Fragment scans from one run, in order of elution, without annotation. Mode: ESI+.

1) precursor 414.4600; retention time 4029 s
|mz|Int.|
|:---|:---|
|142.1518|389|
|287.2605|269|
|303.3133|1000|
|351.7993|234|
|397.4842|199|

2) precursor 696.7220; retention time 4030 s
|mz|Int.|
|:---|:---|
|482.6715|96|
|496.6801|33|
|510.6984|22|
|550.8404|21|
|622.8159|25|
|636.8867|42|
|639.7669|24|
|640.7057|43|
|650.8947|43|
|660.9012|43|
|661.8646|47|
|662.9225|39|
|678.0039|95|
|678.8952|1000|
|679.7354|88|

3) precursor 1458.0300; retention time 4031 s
|mz|Int.|
|:---|:---|
|507.5612|248|
|576.7841|342|
|579.9744|144|
|607.4286|162|
|624.7034|222|
|757.8804|134|
|790.3146|142|
|810.0660|202|
|838.6677|162|
|839.6033|132|
|844.9441|272|
|850.1184|250|
|851.6924|215|
|852.9871|282|
|853.7980|316|
|854.7412|409|
|866.8456|271|
|869.8656|259|
|871.8639|231|
|873.0302|230|
|879.0018|165|
|879.9238|293|
|882.2448|538|
|896.0118|169|
|909.9895|119|
|995.2196|283|
|1007.1437|128|
|1044.3351|178|
|1069.3236|132|
|1173.6754|236|
|1217.9729|185|
|1225.5244|141|
|1285.5199|258|
|1364.7642|154|
|1369.6134|192|
|1440.5298|1000|

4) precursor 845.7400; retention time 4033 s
|mz|Int.|
|:---|:---|
|184.2047|1000|
|185.1271|95|
|589.7074|56|
|659.8336|54|
|660.8493|627|
|661.7062|21|
|704.8756|109|
|786.1179|21|
|788.0471|22|
|827.2224|63|
|828.0765|289|

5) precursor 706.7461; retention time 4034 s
|mz|Int.|
|:---|:---|
|95.0857|23|
|97.1011|20|
|109.1012|23|
|111.1168|25|
|123.1170|28|
|184.0734|1000|
|185.0770|43|
|688.6922|21|
|706.7454|284|

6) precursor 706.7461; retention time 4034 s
|mz|Int.|
|:---|:---|
|184.1017|265|
|351.4237|20|
|363.4338|20|
|384.4666|21|
|385.4388|27|
|565.8055|21|
|580.6379|33|
|606.9080|21|
|643.8821|36|
|646.9791|48|
|647.8207|23|
|648.8635|244|
|649.8842|31|
|650.7483|40|
|660.9056|35|
|661.9518|37|
|670.9742|53|
|671.9050|34|
|673.0286|31|
|674.9412|31|
|687.9354|337|
|688.9059|1000|
|689.8629|363|

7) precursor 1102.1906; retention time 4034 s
|mz|Int.|
|:---|:---|
|375.7390|23|
|445.5424|23|
|498.5573|55|
|499.5587|67|
|514.5824|53|
|515.5247|184|
|517.6053|99|
|524.8237|84|
|527.5950|23|
|534.4877|21|
|538.7733|338|
|539.4293|26|
|540.5685|74|
|541.6021|103|
|543.7201|32|
|550.0404|25|
|550.7756|1000|
|551.7093|206|
|552.7731|875|
|553.6829|35|
|564.8059|440|
|578.9146|186|
|587.7555|79|
|711.9529|22|
|835.9066|152|
|837.7985|39|
|861.9890|32|
|1026.3455|23|
|1042.3966|37|
|1084.2167|262|
|1084.9214|43|

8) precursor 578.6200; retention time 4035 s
|mz|Int.|
|:---|:---|
|123.1487|60|
|151.1981|52|
|479.6849|57|
|480.7289|475|
|494.7398|49|
|503.6884|68|
|504.7291|40|
|517.8444|40|
|518.7371|66|
|519.7670|62|
|520.7305|106|
|521.6849|95|
|522.6943|76|
|534.8320|53|
|535.7975|87|
|536.7495|72|
|541.7873|62|
|542.7758|70|
|543.7688|122|
|545.7746|38|
|546.7941|38|
|559.8068|551|
|560.8030|1000|
|561.7856|283|

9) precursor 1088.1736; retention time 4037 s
|mz|Int.|
|:---|:---|
|296.3317|24|
|501.3829|47|
|524.5759|89|
|527.3972|234|
|538.5919|1000|
|550.5920|965|
|564.6072|93|
|749.6326|25|

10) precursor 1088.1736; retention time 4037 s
|mz|Int.|
|:---|:---|
|501.5380|33|
|524.7439|119|
|527.5632|205|
|528.5634|33|
|529.5529|21|
|538.7740|982|
|539.8088|25|
|550.7661|1000|
|551.7250|24|
|564.7871|102|
|749.8629|47|
|1070.2366|44|

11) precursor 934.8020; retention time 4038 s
|mz|Int.|
|:---|:---|
|461.6941|37|
|479.6601|59|
|493.5782|77|
|551.7482|44|
|563.8079|46|
|564.9161|46|
|577.8714|158|
|578.7651|40|
|591.8043|53|
|601.8157|164|
|603.7444|244|
|605.8328|68|
|615.7933|61|
|617.7488|328|
|643.8096|114|
|651.9147|59|
|652.8101|42|
|728.0419|38|
|741.9600|45|
|743.8901|104|
|757.9095|133|
|771.9629|51|
|855.9476|38|
|866.1279|51|
|872.0509|53|
|875.0649|48|
|877.0184|55|
|879.0979|47|
|882.0443|305|
|884.0367|1000|
|899.1292|60|
|900.0464|611|
|901.0944|121|
|916.2776|171|
|917.1055|478|
|917.9358|55|

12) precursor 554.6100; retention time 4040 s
|mz|Int.|
|:---|:---|
|298.2769|26|
|536.0259|1000|
|537.1237|46|

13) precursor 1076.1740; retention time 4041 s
|mz|Int.|
|:---|:---|
|268.3003|91|
|282.3160|39|
|296.3313|294|
|300.3268|31|
|506.5662|48|
|524.5768|994|
|525.5803|49|
|534.5974|42|
|538.5922|290|
|552.6082|1000|
|553.6132|40|

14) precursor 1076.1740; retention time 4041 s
|mz|Int.|
|:---|:---|
|524.8049|938|
|525.8156|31|
|538.7972|221|
|552.7849|1000|
|553.5421|65|

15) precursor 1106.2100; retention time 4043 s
|mz|Int.|
|:---|:---|
|296.3322|40|
|297.3345|34|
|552.6085|487|
|553.6116|1000|
|554.6151|495|

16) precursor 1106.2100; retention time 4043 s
|mz|Int.|
|:---|:---|
|552.9585|506|
|553.8823|1000|
|554.8505|532|

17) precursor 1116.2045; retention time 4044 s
|mz|Int.|
|:---|:---|
|156.8642|35|
|232.7522|33|
|250.1148|26|
|264.0671|28|
|278.1645|25|
|288.9343|30|
|296.3332|63|
|356.9940|27|
|487.3702|109|
|525.8229|34|
|527.3959|42|
|528.4021|37|
|552.6080|1000|
|564.6078|874|
|855.3890|28|

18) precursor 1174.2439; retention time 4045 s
|mz|Int.|
|:---|:---|
|134.0730|36|
|259.8915|35|
|267.2684|735|
|300.3236|40|
|323.3308|600|
|359.4106|33|
|384.9580|39|
|434.2393|37|
|448.3850|30|
|513.5632|36|
|552.6074|967|
|620.9250|34|
|622.6934|1000|
|644.5795|38|
|714.4067|35|
|764.4368|39|
|867.1144|34|
|937.4402|33|
|1003.0390|33|
|1023.8569|35|

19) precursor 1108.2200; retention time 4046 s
|mz|Int.|
|:---|:---|
|296.3303|30|
|297.3337|46|
|298.3390|21|
|536.6038|30|
|552.6081|168|
|553.6114|696|
|554.6149|1000|
|555.6183|676|
|556.6205|183|

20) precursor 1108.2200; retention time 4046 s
|mz|Int.|
|:---|:---|
|552.8182|152|
|553.8167|634|
|554.7993|1000|
|555.7871|642|
|556.7665|175|

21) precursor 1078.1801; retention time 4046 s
|mz|Int.|
|:---|:---|
|268.3001|110|
|269.3033|61|
|296.3311|271|
|297.3346|206|
|298.3380|31|
|300.3260|28|
|301.3289|23|
|506.5651|28|
|507.5694|47|
|508.5724|23|
|524.5765|526|
|525.5802|959|
|526.5836|435|
|534.5970|26|
|535.6003|57|
|536.6039|24|
|552.6080|464|
|553.6112|1000|
|554.6144|479|

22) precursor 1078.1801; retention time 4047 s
|mz|Int.|
|:---|:---|
|524.8262|621|
|525.8096|817|
|526.7915|271|
|552.8738|632|
|553.8444|1000|
|554.8163|335|
|555.5574|23|

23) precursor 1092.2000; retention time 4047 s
|mz|Int.|
|:---|:---|
|296.3317|47|
|297.3348|35|
|538.5922|488|
|539.5956|958|
|540.5993|445|
|552.6081|517|
|553.6116|1000|
|554.6146|493|

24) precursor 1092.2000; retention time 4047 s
|mz|Int.|
|:---|:---|
|538.8138|646|
|539.8029|980|
|540.8062|327|
|552.8341|688|
|553.8145|1000|
|554.7892|350|

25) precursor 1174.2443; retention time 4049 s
|mz|Int.|
|:---|:---|
|552.7849|179|
|553.7983|149|
|554.7859|70|
|622.8934|495|
|623.8779|1000|
|624.8492|699|
|625.4918|36|

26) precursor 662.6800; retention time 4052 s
|mz|Int.|
|:---|:---|
|282.3395|54|
|396.6823|27|
|631.8602|89|
|632.8629|146|
|643.0018|25|
|643.8889|573|
|644.8531|1000|
|645.8635|21|

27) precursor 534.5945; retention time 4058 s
|mz|Int.|
|:---|:---|
|296.6039|1000|

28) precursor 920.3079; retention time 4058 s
|mz|Int.|
|:---|:---|
|146.9817|31|
|149.0450|582|
|167.0556|211|
|207.0319|24|
|209.0117|53|
|221.0844|1000|
|225.0431|935|
|227.0223|52|
|239.0950|608|
|281.0513|287|
|285.0095|62|
|295.1032|259|
|299.0619|550|
|313.1141|48|
|355.0701|138|
|359.0290|46|
|369.1223|82|
|552.6052|21|
|737.6378|24|

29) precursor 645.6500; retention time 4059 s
|mz|Int.|
|:---|:---|
|165.1522|23|
|193.1845|29|
|253.2594|23|
|267.3297|29|
|291.3637|22|
|323.3599|62|
|333.3517|31|
|337.3927|62|
|351.4256|75|
|393.4492|105|
|407.4939|91|
|421.4868|116|
|435.5207|113|
|449.5517|97|
|463.6639|111|
|473.7539|28|
|491.6740|93|
|501.6921|35|
|505.6755|117|
|515.7601|22|
|519.7013|111|
|529.8040|37|
|533.6615|97|
|543.7766|38|
|547.6533|87|
|561.7171|113|
|571.8786|21|
|575.7496|65|
|587.8202|46|
|589.6779|84|
|599.8922|54|
|609.8072|112|
|626.8723|57|
|627.8287|1000|
|628.8640|37|

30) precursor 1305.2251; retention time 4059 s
|mz|Int.|
|:---|:---|
|534.8516|153|
|552.8528|355|
|573.5981|104|
|602.0519|107|
|602.8499|122|
|603.8412|174|
|604.7173|107|
|660.5533|98|
|676.6967|182|
|695.9888|105|
|699.6306|135|
|700.6240|172|
|701.7673|281|
|702.8976|148|
|720.0323|119|
|720.7633|168|
|723.1741|153|
|726.8086|187|
|727.9708|131|
|744.7155|138|
|753.0646|360|
|754.0320|448|
|757.0215|140|
|943.0778|133|
|994.1365|96|
|1014.1716|173|
|1037.1166|120|
|1099.2389|126|
|1173.3199|113|
|1198.1810|141|
|1231.3577|121|
|1245.3022|123|
|1275.3273|107|
|1287.4489|1000|
|1288.3708|205|
|1289.6089|119|

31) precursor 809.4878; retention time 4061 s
|mz|Int.|
|:---|:---|
|209.1366|28|
|249.2773|26|
|291.3612|72|
|340.1699|482|
|452.7953|31|
|684.9216|43|
|709.9845|21|
|723.0636|21|
|749.7559|77|
|750.7555|63|
|753.3402|38|
|753.9480|67|
|791.2404|173|
|792.5674|1000|
|793.5950|24|

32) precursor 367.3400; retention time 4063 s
|mz|Int.|
|:---|:---|
|111.1327|162|
|131.1689|162|
|133.0997|541|
|145.1813|848|
|147.1851|802|
|159.1675|1000|
|163.1787|85|
|173.2244|429|
|177.2251|102|
|185.1501|144|
|205.2546|139|
|207.2360|87|
|213.2726|292|
|215.2264|181|
|227.2687|415|
|257.3152|162|
|269.3315|154|
|297.3562|166|

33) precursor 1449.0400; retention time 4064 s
|mz|Int.|
|:---|:---|
|373.3981|265|
|574.5123|257|
|576.6530|793|
|577.5749|279|
|599.9227|591|
|650.7859|285|
|776.9581|337|
|798.1555|200|
|827.7471|215|
|845.9009|509|
|847.8774|910|
|849.7163|1000|
|871.7194|471|
|872.8204|418|
|873.7002|572|
|874.6968|890|
|876.8995|254|
|884.7983|258|
|888.9685|370|
|895.9124|333|
|899.8585|390|
|902.0044|325|
|959.0615|213|
|993.4865|247|
|995.6555|227|
|1064.2667|330|
|1111.3083|225|
|1200.6155|333|
|1206.4917|412|
|1331.6934|300|
|1395.3419|215|
|1408.5082|209|
|1414.1022|414|
|1420.4200|233|
|1430.5258|240|
|1431.3484|249|

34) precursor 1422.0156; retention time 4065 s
|mz|Int.|
|:---|:---|
|547.7297|297|
|548.8129|115|
|552.7703|96|
|573.7338|242|
|574.7701|186|
|575.7937|141|
|576.7052|153|
|602.8118|103|
|630.7031|86|
|821.6490|80|
|822.6337|79|
|836.7094|195|
|838.3905|78|
|846.8116|182|
|847.7942|778|
|848.7430|1000|
|849.6942|935|
|850.7190|748|
|851.6143|87|
|862.7467|105|
|870.5276|100|
|871.1531|781|
|871.9540|165|
|875.7140|115|
|876.8398|159|
|1024.4769|75|
|1059.1349|87|
|1132.0946|78|
|1153.1381|82|
|1156.7892|101|
|1245.4094|85|
|1341.7211|231|
|1363.5393|105|
|1389.6584|180|
|1404.9675|158|
|1405.6864|179|

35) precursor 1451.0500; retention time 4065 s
|mz|Int.|
|:---|:---|
|477.5291|78|
|552.8680|50|
|573.6650|78|
|574.9326|87|
|575.7852|187|
|576.7501|124|
|595.7654|46|
|601.7579|328|
|602.8065|466|
|603.7490|104|
|604.7870|102|
|606.1031|68|
|803.6990|49|
|831.5443|45|
|832.6954|71|
|845.9694|54|
|847.7991|112|
|849.0709|380|
|849.7802|665|
|850.6536|804|
|851.6383|75|
|856.4414|115|
|857.7491|155|
|873.7261|128|
|874.7665|131|
|875.9170|1000|
|876.8462|705|
|877.7643|412|
|878.7402|251|
|880.2321|50|
|890.8923|82|
|899.0114|363|
|899.9465|94|
|901.9480|53|
|904.9580|69|
|1433.4935|76|

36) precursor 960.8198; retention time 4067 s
|mz|Int.|
|:---|:---|
|577.8265|72|
|579.6783|21|
|603.8173|41|
|604.9120|42|
|605.8407|77|
|606.9434|26|
|615.5001|31|
|625.7697|29|
|627.8071|30|
|641.7388|87|
|643.7527|127|
|659.8368|37|
|661.5792|35|
|669.7291|56|
|671.9785|23|
|679.9210|28|
|743.8685|21|
|872.3572|22|
|877.0553|21|
|880.5031|27|
|885.0886|27|
|898.1573|59|
|900.1732|27|
|901.2271|54|
|903.0396|60|
|908.0287|177|
|909.1238|41|
|910.0688|1000|
|915.4066|25|
|924.2004|37|
|926.0142|703|
|927.0682|122|
|942.2660|124|
|943.1934|382|
|944.0535|516|
|945.1904|26|

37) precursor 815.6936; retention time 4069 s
|mz|Int.|
|:---|:---|
|184.1274|1000|
|364.4297|68|
|393.4656|70|
|451.6666|28|
|492.6862|42|
|493.6719|31|
|520.6506|152|
|521.6852|57|
|522.6765|58|
|543.7221|93|
|544.6562|124|
|545.7004|92|
|546.6895|224|
|547.7042|72|
|548.6921|94|
|550.7441|55|
|570.7428|40|
|571.7623|40|
|572.7067|98|
|573.7461|88|
|574.7338|260|
|576.7098|35|
|599.9095|30|
|600.7958|86|
|630.8092|91|
|755.9991|86|
|756.9167|28|
|758.0361|39|
|759.7964|155|
|769.9132|34|
|780.1614|50|
|780.9840|99|
|797.0704|230|
|798.0599|860|
|798.9620|725|
|799.8888|40|

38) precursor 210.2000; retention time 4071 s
|mz|Int.|
|:---|:---|
|138.1676|1000|
|138.8001|129|
|153.2350|208|

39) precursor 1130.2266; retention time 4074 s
|mz|Int.|
|:---|:---|
|104.0853|47|
|252.9664|52|
|335.0814|66|
|381.3988|54|
|409.4572|49|
|414.8687|58|
|552.6086|755|
|553.6154|78|
|563.4454|58|
|571.4535|62|
|577.6114|119|
|578.6227|1000|
|684.1282|68|
|720.0480|55|
|844.8694|57|
|869.7896|55|
|1067.1708|60|

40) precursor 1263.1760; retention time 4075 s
|mz|Int.|
|:---|:---|
|551.6071|99|
|552.9144|1000|
|553.8296|295|
|588.7759|137|
|602.6481|178|
|603.9049|442|
|605.9594|230|
|606.6029|271|
|630.5217|156|
|631.8257|335|
|632.5942|269|
|634.9240|114|
|651.8331|115|
|658.8036|413|
|660.6624|586|
|664.0045|122|
|675.7921|281|
|676.8424|124|
|680.6172|208|
|684.8751|208|
|686.7553|171|
|697.5270|217|
|701.8970|136|
|702.8276|163|
|709.9736|587|
|711.1714|224|
|712.1018|309|
|770.8143|99|
|926.9783|144|
|1017.1002|216|
|1151.3275|248|
|1203.3853|148|
|1228.4274|107|
|1244.3824|108|
|1245.3921|731|
|1246.3241|162|

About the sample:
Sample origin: Homo sapiens
Mass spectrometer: LTQ Orbitrap Velos
Run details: material: primary human airway epithelial cells; time: 24 h; method: lipidomics LC-MS/MS positive mode, HSS T3 column, LTQ Orbitrap Velos; treatment: mock infection
Title: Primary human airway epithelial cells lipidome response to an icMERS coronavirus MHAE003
